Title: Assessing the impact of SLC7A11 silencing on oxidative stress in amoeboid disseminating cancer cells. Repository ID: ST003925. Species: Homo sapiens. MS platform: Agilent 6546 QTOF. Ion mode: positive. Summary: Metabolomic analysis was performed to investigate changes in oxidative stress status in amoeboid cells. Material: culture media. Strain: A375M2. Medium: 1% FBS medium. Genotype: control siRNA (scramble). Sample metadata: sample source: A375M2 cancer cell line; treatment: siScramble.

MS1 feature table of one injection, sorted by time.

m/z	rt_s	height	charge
604.789	127	1.7e4	-
200.928	129	7.8e3	-
444.799	129	7.7e3	-
440.859	133	6.6e3	-
594.838	134	7.9e3	-
218.939	136	1.5e4	-
394.849	138	7.8e3	-
202.923	141	1.6e4	-
632.787	141	1.0e4	-
414.840	141	8.9e3	-
246.933	142	1.1e4	-
412.860	143	4.9e4	-
434.843	145	1.8e4	-
212.879	146	9.1e3	-
230.889	147	1.4e4	-
626.770	148	1.0e4	-
456.825	148	7.9e3	-
648.753	150	6.5e3	-
258.881	153	6.5e3	-
425.197	157	3.5e4	-
600.280	157	2.9e4	-
176.091	157	2.9e4	1
300.644	157	6.2e3	-
776.243	157	6.1e3	1
582.270	158	2.2e4	1
614.296	158	9.3e3	1
439.213	158	9.0e3	-
242.916	159	7.6e3	-
426.200	160	6.8e3	-
236.899	161	3.9e4	-
239.966	161	1.4e4	1
410.816	161	1.3e4	-
218.888	161	1.2e4	-
450.810	161	1.1e4	-
197.923	161	8.7e3	-
642.737	161	8.6e3	-
180.929	162	3.3e4	-
224.885	162	2.6e4	-
233.890	162	1.8e4	-
216.897	162	1.6e4	-
185.892	162	1.5e4	-
102.942	162	1.4e4	-
340.845	162	1.4e4	-
225.901	162	1.3e4	-
252.864	163	4.5e4	-
118.947	163	2.7e4	-
109.942	163	2.7e4	-
126.936	163	2.5e4	-
100.963	163	1.9e4	1
244.875	163	1.5e4	-
332.856	163	1.5e4	-
302.891	163	1.2e4	-
466.773	163	1.1e4	-
512.778	163	9.7e3	-
158.899	163	8.1e3	-
359.819	163	7.8e3	-
320.851	163	7.8e3	-
217.912	163	7.0e3	-
177.903	163	6.6e3	-
174.877	164	4.2e4	-
145.909	164	2.3e4	-
236.886	164	2.2e4	-
168.912	164	1.3e4	-
160.923	164	1.2e4	-
302.862	164	9.7e3	-
263.848	164	8.9e3	-
385.816	164	7.4e3	-
496.800	164	7.3e3	-
317.843	164	6.6e3	-
271.837	164	6.6e3	-
309.854	164	6.4e3	-
202.899	165	2.7e4	2
210.888	165	2.4e4	-
382.821	165	1.7e4	-
275.866	165	1.5e4	1
450.795	165	1.3e4	1
320.838	165	1.2e4	-
336.816	165	8.9e3	-
393.806	165	6.2e3	-
267.877	166	2.2e4	2
282.903	166	1.1e4	-
144.909	166	7.9e3	-
474.830	167	2.6e4	-
366.843	167	1.7e4	-
194.910	167	1.0e4	-
111.009	167	9.3e3	-
112.005	167	9.0e3	-
127.909	167	8.9e3	-
260.389	167	6.7e3	-
254.896	167	6.4e3	-
328.896	168	4.7e4	1
458.853	168	4.5e4	1
170.927	168	3.4e4	-
588.810	168	1.5e4	1
414.881	168	9.8e3	1
344.886	168	8.4e3	-
260.888	168	8.4e3	-
284.924	168	6.2e3	-
246.118	169	3.9e4	1
124.939	169	3.3e4	-
218.909	169	2.7e4	-
138.972	169	2.3e4	-
154.949	169	1.7e4	-
572.832	169	1.5e4	1
324.867	169	1.3e4	2
109.962	169	1.3e4	-
316.878	169	9.9e3	2
251.900	169	9.1e3	2
426.898	169	8.1e3	-
389.845	169	6.8e3	1
352.898	169	6.6e3	-
702.788	169	6.6e3	1
214.926	170	4.0e4	1
442.875	170	2.9e4	1
312.918	170	1.5e4	-
202.932	170	8.8e3	-
238.919	170	8.7e3	-
186.921	170	8.2e3	-
112.921	170	7.5e3	-
350.866	170	7.5e3	-
184.959	171	3.8e4	1
183.962	171	3.6e4	-
266.914	171	2.2e4	1
110.959	171	2.0e4	-
204.097	171	1.6e4	-
259.889	171	1.5e4	-
434.818	171	1.1e4	-
137.920	171	9.2e3	-
556.855	171	7.9e3	1
300.901	171	7.6e3	-
158.927	171	7.2e3	-
435.819	171	6.6e3	-
407.186	172	9.5e3	1
139.972	172	7.6e3	-
564.775	172	7.6e3	1
186.086	172	6.6e3	-
398.903	172	6.4e3	-
600.280	174	4.3e4	1
299.038	174	3.7e4	-
185.058	174	2.2e4	-
315.016	174	2.1e4	-
130.085	174	1.6e4	-
170.944	174	7.1e3	-
204.895	175	2.8e4	-
334.852	175	2.2e4	1
176.883	175	2.0e4	-
350.830	175	2.0e4	-
160.906	175	1.6e4	-
318.874	175	1.0e4	-
464.810	175	6.5e3	-
136.921	176	1.2e4	-
356.846	176	8.2e3	-
147.112	176	7.2e3	-
340.869	176	6.3e3	-
300.833	177	2.6e4	-
368.820	177	2.2e4	-
226.889	177	1.2e4	-
306.850	178	3.3e4	-
180.894	178	7.2e3	-
264.897	179	8.9e3	-
294.877	179	7.2e3	-
232.906	179	6.5e3	-
258.880	179	6.3e3	-
221.123	180	1.9e4	-
246.118	180	1.5e4	-
226.950	181	4.6e4	-
288.920	181	2.4e4	-
327.050	181	1.6e4	-
158.963	181	1.1e4	-
389.019	181	1.0e4	-
220.933	181	8.4e3	-
207.049	181	7.2e3	-
216.922	182	1.7e4	-
186.911	182	1.6e4	-
164.929	182	1.5e4	-
189.159	189	6.8e3	-
219.082	190	4.3e4	-
280.090	190	2.8e4	1
614.296	190	1.3e4	1
200.040	190	6.9e3	-
216.921	190	6.5e3	-
387.132	190	6.2e3	-
221.017	191	1.1e4	-
359.089	191	1.1e4	-
197.100	191	8.8e3	-
207.013	191	7.2e3	-
283.068	192	3.5e4	1
164.029	192	2.9e4	-
104.991	192	9.7e3	-
175.118	193	1.4e4	-
261.087	194	2.9e4	1
205.067	197	2.1e4	-
219.025	198	1.0e4	-
140.067	199	2.0e4	-
214.005	199	9.4e3	1
510.195	200	2.0e4	1
169.057	200	9.4e3	-
707.260	201	2.0e4	1
729.242	201	8.9e3	1
354.075	202	7.5e3	-
137.070	203	2.5e4	1
103.038	203	1.1e4	-
181.032	204	8.4e3	-
803.262	204	6.6e3	1
164.036	204	6.4e3	-
113.029	205	4.9e4	1
306.060	205	2.0e4	1
102.091	205	1.6e4	-
203.014	205	1.4e4	-
123.068	205	7.5e3	-
224.084	205	6.4e3	1
146.026	205	6.2e3	-
265.110	206	2.2e4	1
328.042	206	1.7e4	1
112.021	206	1.6e4	-
126.036	206	1.5e4	-
100.021	206	7.7e3	-
254.822	206	6.8e3	-
423.061	207	9.9e3	1
316.110	207	8.8e3	-
164.028	207	8.1e3	-
129.065	207	7.9e3	-
138.906	207	7.5e3	-
570.219	208	2.8e4	1
176.091	208	2.4e4	1
256.819	208	1.0e4	-
825.242	208	9.7e3	1
158.995	208	8.2e3	-
381.077	208	7.8e3	1
373.156	208	7.2e3	2
136.047	209	3.7e4	1
263.145	209	2.9e4	1
789.266	209	1.8e4	1
154.058	210	3.7e4	-
160.033	210	1.1e4	-
170.032	210	8.3e3	-
176.039	210	8.1e3	-
104.991	210	6.8e3	-
342.063	211	3.5e4	1
244.078	211	1.3e4	-
400.022	211	7.2e3	-
496.042	212	5.0e4	-
298.099	212	4.4e4	-
518.024	212	3.7e4	-
320.081	212	2.4e4	1
147.076	212	1.6e4	-
490.027	212	1.0e4	-
276.117	212	9.5e3	-
197.127	212	9.3e3	-
357.248	212	8.1e3	-
168.065	212	6.3e3	-
352.061	213	2.1e4	1
335.093	213	9.0e3	-
585.114	213	8.9e3	-
122.027	213	7.5e3	-
264.052	213	7.4e3	-
543.128	213	7.1e3	-
512.103	214	4.5e4	-
144.101	214	3.6e4	-
141.065	214	3.5e4	-
663.127	214	2.5e4	-
170.116	214	2.1e4	-
156.076	214	1.8e4	-
139.097	214	1.4e4	-
171.076	214	1.2e4	-
568.181	214	1.2e4	-
233.152	214	9.9e3	-
123.055	214	9.8e3	-
132.065	214	9.5e3	-
158.117	214	9.4e3	-
239.105	214	8.7e3	-
508.161	214	6.3e3	-
199.106	215	4.5e4	-
167.092	215	3.9e4	-
472.111	215	3.8e4	1
112.050	215	3.2e4	-
679.188	215	2.6e4	1
206.051	215	2.2e4	-
291.067	215	2.1e4	1
165.025	215	2.0e4	-
229.117	215	2.0e4	-
155.080	215	1.7e4	-
224.062	215	1.4e4	-
160.132	215	1.2e4	-
440.139	215	1.2e4	-
118.032	215	1.1e4	-
281.123	215	1.0e4	-
352.160	215	1.0e4	-
118.016	215	8.7e3	-
136.075	215	7.9e3	-
181.060	215	7.7e3	-
310.087	215	7.6e3	-
100.075	215	7.4e3	-
308.082	215	6.8e3	-
412.086	216	4.0e4	1
231.042	216	3.4e4	1
238.023	216	2.3e4	-
102.054	216	1.8e4	-
559.139	216	1.4e4	-
427.090	216	1.1e4	-
318.078	216	1.1e4	-
233.058	216	8.8e3	-
600.151	216	7.9e3	-
185.037	216	7.2e3	-
542.130	216	6.9e3	-
311.093	217	3.4e4	1
473.095	217	7.2e3	1
142.031	218	1.7e4	-
1546.396	218	1.2e4	2
1548.393	218	6.9e3	-
1444.371	218	6.1e3	-
1237.820	219	2.5e4	2
204.122	219	2.1e4	1
248.061	219	1.5e4	-
246.045	219	1.2e4	-
1240.317	219	1.1e4	1
133.053	219	1.1e4	-
1236.317	219	9.6e3	-
621.212	219	9.4e3	-
153.065	219	6.8e3	-
235.118	219	6.3e3	-
781.215	220	2.2e4	1
541.128	220	2.2e4	-
134.048	220	1.6e4	-
1248.309	220	1.5e4	2
199.070	220	1.3e4	-
616.159	220	1.2e4	-
294.067	220	1.0e4	-
309.077	220	9.7e3	-
1557.396	220	6.8e3	1
156.101	220	6.4e3	-
1256.290	220	6.2e3	-
1250.305	220	6.1e3	-
1259.300	221	4.3e4	1
1275.263	221	1.0e4	1
1248.321	221	1.0e4	2
1249.807	221	9.0e3	1
1259.800	221	8.2e3	1
241.117	221	7.6e3	-
181.096	222	3.5e4	1
640.144	222	2.6e4	-
229.153	222	2.5e4	1
1281.281	222	1.9e4	1
126.054	222	1.7e4	-
254.148	222	9.3e3	-
890.314	222	7.0e3	1
227.138	222	6.5e3	-
329.058	222	6.5e3	-
1297.248	222	6.1e3	-
314.206	223	3.4e4	1
192.031	223	2.8e4	1
1303.265	223	1.0e4	1
105.000	223	9.7e3	-
1282.279	223	8.9e3	1
803.197	223	6.4e3	1
214.013	224	3.1e4	1
204.133	224	1.6e4	-
623.134	224	8.6e3	1
158.128	224	7.8e3	-
143.081	224	7.4e3	-
679.093	225	2.2e4	1
707.090	225	2.1e4	1
262.127	225	1.6e4	-
701.075	225	1.4e4	1
239.105	225	1.1e4	-
267.143	225	1.0e4	-
662.125	225	7.4e3	-
898.113	225	6.6e3	1
300.190	225	6.5e3	-
245.148	225	6.2e3	-
723.055	225	6.2e3	1
124.075	227	3.9e4	1
235.995	227	2.4e4	-
192.005	227	1.1e4	-
106.064	227	1.1e4	-
286.174	227	8.2e3	-
257.977	228	3.5e4	1
158.018	228	1.2e4	-
132.986	229	8.7e3	-
261.086	230	6.7e3	-
205.067	232	6.3e3	-
273.111	233	3.5e4	1
257.133	233	1.2e4	1
279.115	233	1.2e4	1
418.175	233	8.8e3	1
295.092	234	3.2e4	1
270.025	234	2.1e4	-
383.114	234	1.7e4	1
219.025	234	1.3e4	1
434.153	234	1.2e4	1
333.008	234	1.1e4	1
216.053	234	8.5e3	-
191.039	234	6.3e3	-
144.047	235	2.5e4	-
160.061	235	8.2e3	-
431.066	236	2.4e4	1
427.980	236	9.2e3	-
412.171	236	7.4e3	1
136.047	236	6.9e3	-
104.106	237	2.6e4	-
